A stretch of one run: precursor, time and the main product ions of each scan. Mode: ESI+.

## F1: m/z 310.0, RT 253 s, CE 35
175.1 247 / 177.0 567 / 180.1 236 / 202.0 939 / 204.0 1765 / 208.1 531 / 209.1 626 / 210.1 275 / 211.2 252 / 240.0 284 / 244.1 2710 / 245.2 683 / 246.1 5771 / 247.1 896 / 268.0 5156 / 282.0 10000

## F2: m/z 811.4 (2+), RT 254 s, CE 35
308.2 325 / 456.2 202 / 666.3 1735 / 679.8 1742 / 680.5 4155 / 681.4 245 / 722.7 1210 / 723.5 229 / 728.0 617 / 736.7 10000 / 737.4 2131 / 787.9 594 / 788.6 1427 / 793.6 718 / 801.7 236 / 994.5 293 / 995.6 332 / 1065.4 463 / 1066.4 627 / 1164.5 1100 / 1165.5 1755 / 1166.5 444 / 1221.6 480 / 1222.6 632

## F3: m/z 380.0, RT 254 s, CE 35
311.9 10000

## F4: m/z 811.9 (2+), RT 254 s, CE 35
308.3 287 / 666.3 1245 / 667.0 1010 / 680.2 2617 / 680.9 4731 / 723.1 1626 / 723.9 232 / 728.6 583 / 736.7 4187 / 737.5 10000 / 788.8 1884 / 789.4 538 / 794.1 1214 / 802.3 231 / 994.4 208 / 995.5 344 / 996.5 256 / 1065.4 321 / 1066.5 580 / 1067.5 546 / 1164.6 548 / 1165.6 1304 / 1166.5 1499 / 1167.6 370 / 1221.5 223 / 1222.5 434 / 1223.5 658 / 1224.6 218

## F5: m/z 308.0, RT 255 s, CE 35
175.1 1037 / 180.2 377 / 202.0 2595 / 208.1 754 / 209.1 982 / 238.0 315 / 244.1 8750 / 245.1 1157 / 266.0 4751 / 280.0 10000

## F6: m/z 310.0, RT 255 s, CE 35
175.1 226 / 177.1 680 / 180.2 249 / 202.1 944 / 204.0 2059 / 208.1 670 / 209.2 554 / 210.1 333 / 211.2 247 / 225.1 236 / 240.0 231 / 244.1 2788 / 245.3 858 / 246.1 5894 / 247.1 1000 / 268.0 4739 / 282.0 10000

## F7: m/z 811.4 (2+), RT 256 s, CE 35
456.2 283 / 666.4 1256 / 679.8 925 / 680.5 4805 / 722.7 860 / 723.4 368 / 728.0 534 / 736.3 1271 / 737.0 10000 / 738.0 600 / 788.3 1637 / 789.0 594 / 793.2 915 / 793.9 757 / 802.0 250 / 994.4 217 / 995.4 344 / 1065.4 274 / 1066.5 715 / 1067.5 228 / 1164.6 871 / 1165.6 1620 / 1166.6 549 / 1221.4 338 / 1222.5 649

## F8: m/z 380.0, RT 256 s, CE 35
310.2 245 / 311.9 10000

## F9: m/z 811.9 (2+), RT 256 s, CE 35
308.2 345 / 539.3 241 / 666.1 676 / 667.0 2239 / 680.1 3108 / 680.9 6865 / 682.1 273 / 683.5 205 / 723.2 2317 / 727.5 266 / 728.4 743 / 736.5 3123 / 737.3 10000 / 737.9 2756 / 789.0 2788 / 794.1 1247 / 802.3 239 / 994.3 237 / 995.5 271 / 996.4 372 / 1065.5 523 / 1066.5 839 / 1067.5 555 / 1164.4 381 / 1165.4 762 / 1166.5 1715 / 1167.5 249 / 1221.5 262 / 1222.6 579 / 1223.5 618 / 1360.6 288

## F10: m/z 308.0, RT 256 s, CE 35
175.1 840 / 180.1 345 / 202.1 2715 / 208.1 745 / 209.2 928 / 216.1 208 / 238.0 234 / 244.1 8198 / 245.1 1224 / 266.0 4663 / 280.0 10000

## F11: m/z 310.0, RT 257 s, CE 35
175.1 249 / 177.1 536 / 180.1 234 / 202.0 950 / 204.1 1962 / 208.1 596 / 209.1 643 / 210.1 201 / 211.2 320 / 240.0 364 / 244.1 3206 / 245.2 565 / 246.1 5996 / 247.1 760 / 268.0 5225 / 282.0 10000

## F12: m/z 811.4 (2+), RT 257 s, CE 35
308.2 350 / 555.2 274 / 666.4 1426 / 680.4 6284 / 722.9 1372 / 723.5 654 / 727.9 455 / 728.8 312 / 736.7 10000 / 737.5 3171 / 764.3 206 / 788.3 1448 / 788.9 785 / 793.2 404 / 794.1 533 / 994.5 324 / 995.5 436 / 1065.6 406 / 1066.6 753 / 1164.5 537 / 1165.5 1327 / 1166.7 695 / 1221.7 236 / 1222.7 1138

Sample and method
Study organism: Spinacia oleracea
Instrument: LTQ-FT (Thermo Fisher Scientific)
Sample: organism: Spinacia oleracea; tissue: leaf; cultivar: Kurohaminstarland
Data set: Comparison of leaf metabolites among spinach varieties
